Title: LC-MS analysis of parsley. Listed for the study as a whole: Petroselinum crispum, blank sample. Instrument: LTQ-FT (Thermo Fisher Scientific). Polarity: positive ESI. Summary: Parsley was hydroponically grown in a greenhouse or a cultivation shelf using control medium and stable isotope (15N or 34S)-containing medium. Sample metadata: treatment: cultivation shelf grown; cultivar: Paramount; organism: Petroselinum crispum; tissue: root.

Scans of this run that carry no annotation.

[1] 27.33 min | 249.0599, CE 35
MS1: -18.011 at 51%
productMz = [114.992, 117.032, 126.933, 144.961, 172.920, 174.950, 177.012, 205.131, 230.287, 231.133]
RelativeIntensity = [19, 8, 30, 25, 74, 13, 10, 6, 21, 100]

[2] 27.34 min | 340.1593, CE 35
productMz = [132.008, 215.048, 296.729, 304.086, 308.130, 312.161, 322.064, 323.203, 324.683, 325.928]
RelativeIntensity = [11, 12, 13, 28, 46, 11, 82, 100, 28, 11]

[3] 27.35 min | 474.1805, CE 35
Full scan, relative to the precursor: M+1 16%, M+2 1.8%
productMz = [213.028, 230.952, 248.837, 357.062, 374.821, 392.879, 410.192, 410.879]
RelativeIntensity = [1, 9, 7, 2, 17, 53, 12, 100]

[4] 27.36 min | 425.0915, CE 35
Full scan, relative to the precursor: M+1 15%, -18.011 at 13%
productMz = [213.178, 277.070, 292.146, 302.907, 310.263, 349.111, 379.291, 389.207, 406.183, 407.199]
RelativeIntensity = [100, 9, 7, 7, 26, 16, 29, 11, 8, 40]

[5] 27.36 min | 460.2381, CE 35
productMz = [165.988, 252.741, 282.745, 313.202, 331.126, 422.445, 425.021, 441.392, 442.119, 451.494]
RelativeIntensity = [100, 10, 5, 4, 3, 3, 6, 3, 11, 3]

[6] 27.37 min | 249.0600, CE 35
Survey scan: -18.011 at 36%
productMz = [114.957, 117.119, 127.038, 145.003, 173.066, 175.097, 176.967, 202.905, 204.898, 230.914]
RelativeIntensity = [14, 7, 23, 18, 66, 5, 5, 8, 13, 100]

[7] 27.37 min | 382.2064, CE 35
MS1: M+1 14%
productMz = [148.985, 167.109, 213.189, 220.177, 252.220, 253.104, 292.302, 346.899, 363.341, 364.153]
RelativeIntensity = [39, 100, 45, 77, 57, 29, 94, 50, 76, 79]

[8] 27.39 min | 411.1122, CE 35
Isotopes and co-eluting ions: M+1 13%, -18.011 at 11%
productMz = [167.138, 213.125, 230.857, 232.007, 248.872, 309.032, 375.083, 392.865, 393.748, 401.842]
RelativeIntensity = [5, 5, 27, 4, 11, 4, 11, 100, 5, 4]

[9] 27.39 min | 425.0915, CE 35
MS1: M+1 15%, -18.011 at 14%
productMz = [130.005, 213.150, 230.970, 248.902, 260.810, 310.245, 349.115, 379.138, 388.986, 407.244]
RelativeIntensity = [7, 100, 9, 8, 9, 15, 9, 28, 10, 37]

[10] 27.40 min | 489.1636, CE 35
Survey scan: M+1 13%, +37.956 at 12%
productMz = [230.958, 248.903, 276.883, 278.036, 389.034, 390.121, 406.976, 407.946, 424.867, 425.979]
RelativeIntensity = [42, 28, 55, 22, 30, 27, 58, 52, 100, 73]

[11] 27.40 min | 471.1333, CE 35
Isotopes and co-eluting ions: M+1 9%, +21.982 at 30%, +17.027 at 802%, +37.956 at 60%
productMz = [284.158, 321.241, 338.928, 374.309, 381.269, 407.134, 435.288, 452.196, 453.249, 454.316]
RelativeIntensity = [20, 11, 16, 7, 18, 7, 8, 100, 75, 7]

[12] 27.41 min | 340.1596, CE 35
productMz = [178.059, 265.958, 293.957, 294.979, 304.039, 305.159, 308.068, 321.240, 322.240, 323.087]
RelativeIntensity = [21, 15, 17, 12, 30, 11, 34, 18, 69, 100]

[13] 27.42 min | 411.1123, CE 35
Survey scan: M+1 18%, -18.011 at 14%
productMz = [126.966, 213.147, 230.170, 231.000, 232.008, 249.266, 357.292, 375.135, 387.363, 392.967]
RelativeIntensity = [8, 10, 10, 18, 6, 7, 8, 11, 7, 100]

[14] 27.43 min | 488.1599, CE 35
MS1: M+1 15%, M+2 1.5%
productMz = [230.955, 248.919, 276.954, 278.013, 388.992, 390.081, 407.065, 408.134, 424.832, 425.901]
RelativeIntensity = [31, 17, 38, 11, 22, 12, 58, 22, 100, 31]

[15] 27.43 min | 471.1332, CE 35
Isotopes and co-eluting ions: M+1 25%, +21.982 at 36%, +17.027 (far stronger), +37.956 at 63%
productMz = [284.126, 338.842, 349.354, 381.425, 390.025, 425.654, 452.158, 453.307, 454.275, 462.257]
RelativeIntensity = [23, 11, 26, 16, 12, 15, 100, 97, 24, 14]

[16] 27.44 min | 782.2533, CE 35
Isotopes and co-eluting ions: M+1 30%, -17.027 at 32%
productMz = [313.984, 367.452, 428.265, 553.283, 636.847, 650.320, 653.553, 684.313, 709.454, 738.695]
RelativeIntensity = [27, 25, 23, 21, 37, 100, 23, 32, 24, 47]

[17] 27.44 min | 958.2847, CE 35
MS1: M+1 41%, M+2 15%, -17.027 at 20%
productMz = [488.228, 512.396, 576.237, 697.577, 770.803, 792.923, 825.176, 825.867, 839.978, 930.270]
RelativeIntensity = [70, 65, 98, 91, 97, 56, 69, 82, 100, 85]

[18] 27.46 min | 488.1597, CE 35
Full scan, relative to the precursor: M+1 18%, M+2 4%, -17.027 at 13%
productMz = [230.926, 248.838, 276.889, 389.050, 390.090, 406.976, 407.958, 424.264, 424.932, 425.979]
RelativeIntensity = [35, 19, 52, 25, 14, 65, 30, 17, 100, 36]

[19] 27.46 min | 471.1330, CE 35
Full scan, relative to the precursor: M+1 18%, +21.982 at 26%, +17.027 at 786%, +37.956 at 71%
productMz = [309.107, 321.018, 339.179, 381.158, 382.334, 426.149, 435.390, 452.202, 453.168, 454.315]
RelativeIntensity = [13, 30, 24, 50, 11, 11, 15, 100, 88, 15]

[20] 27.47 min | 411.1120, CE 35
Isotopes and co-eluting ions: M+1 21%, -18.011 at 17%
productMz = [213.112, 230.105, 231.041, 249.143, 292.905, 296.288, 357.302, 365.033, 375.289, 392.994]
RelativeIntensity = [8, 9, 15, 10, 9, 10, 10, 16, 17, 100]

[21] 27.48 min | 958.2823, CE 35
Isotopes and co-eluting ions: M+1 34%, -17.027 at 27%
productMz = [523.995, 530.459, 531.398, 608.307, 694.482, 771.965, 795.568, 939.915]
RelativeIntensity = [26, 46, 33, 100, 50, 15, 25, 43]

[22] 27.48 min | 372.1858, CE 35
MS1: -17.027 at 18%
productMz = [115.035, 192.848, 222.935, 259.059, 277.047, 294.901, 308.927, 354.132, 354.908, 363.779]
RelativeIntensity = [6, 10, 14, 21, 4, 100, 9, 20, 72, 5]

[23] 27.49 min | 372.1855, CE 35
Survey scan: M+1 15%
productMz = [114.904, 192.957, 222.921, 258.735, 294.899, 309.099, 327.150, 353.029, 353.969, 354.805]
RelativeIntensity = [9, 6, 20, 32, 100, 12, 4, 4, 12, 57]

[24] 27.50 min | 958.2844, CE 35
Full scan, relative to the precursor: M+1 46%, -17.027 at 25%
productMz = [561.032, 576.188, 605.287, 667.464, 811.811, 823.138, 826.366, 896.271, 905.270, 933.567]
RelativeIntensity = [29, 57, 19, 13, 18, 37, 100, 36, 36, 22]

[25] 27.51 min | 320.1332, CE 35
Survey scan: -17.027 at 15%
productMz = [108.966, 141.009, 158.024, 201.772, 261.139, 267.106, 274.022, 284.146, 302.118, 303.035]
RelativeIntensity = [13, 100, 29, 7, 11, 28, 5, 7, 31, 51]

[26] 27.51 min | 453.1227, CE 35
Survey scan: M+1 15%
productMz = [226.959, 290.038, 321.251, 335.048, 348.110, 350.921, 407.087, 407.806, 409.267, 435.325]
RelativeIntensity = [6, 10, 6, 12, 3, 3, 9, 100, 9, 6]

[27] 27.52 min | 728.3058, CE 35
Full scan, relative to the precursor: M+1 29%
productMz = [332.368, 356.211, 363.273, 374.422, 464.258, 488.239, 506.295, 578.404, 596.325, 638.315]
RelativeIntensity = [9, 2, 3, 2, 66, 13, 35, 2, 100, 26]

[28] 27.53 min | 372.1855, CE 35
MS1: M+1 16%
productMz = [115.001, 162.868, 193.015, 222.907, 258.833, 294.899, 309.153, 353.232, 353.888, 354.802]
RelativeIntensity = [4, 4, 7, 25, 27, 100, 3, 3, 3, 71]

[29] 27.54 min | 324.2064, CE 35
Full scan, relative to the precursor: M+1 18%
productMz = [212.171, 268.151]
RelativeIntensity = [4, 100]

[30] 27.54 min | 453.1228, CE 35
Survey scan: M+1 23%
productMz = [290.016, 321.180, 367.020, 371.233, 407.122, 407.910, 409.336, 416.281, 434.163, 435.268]
RelativeIntensity = [7, 18, 7, 7, 25, 100, 9, 6, 12, 23]
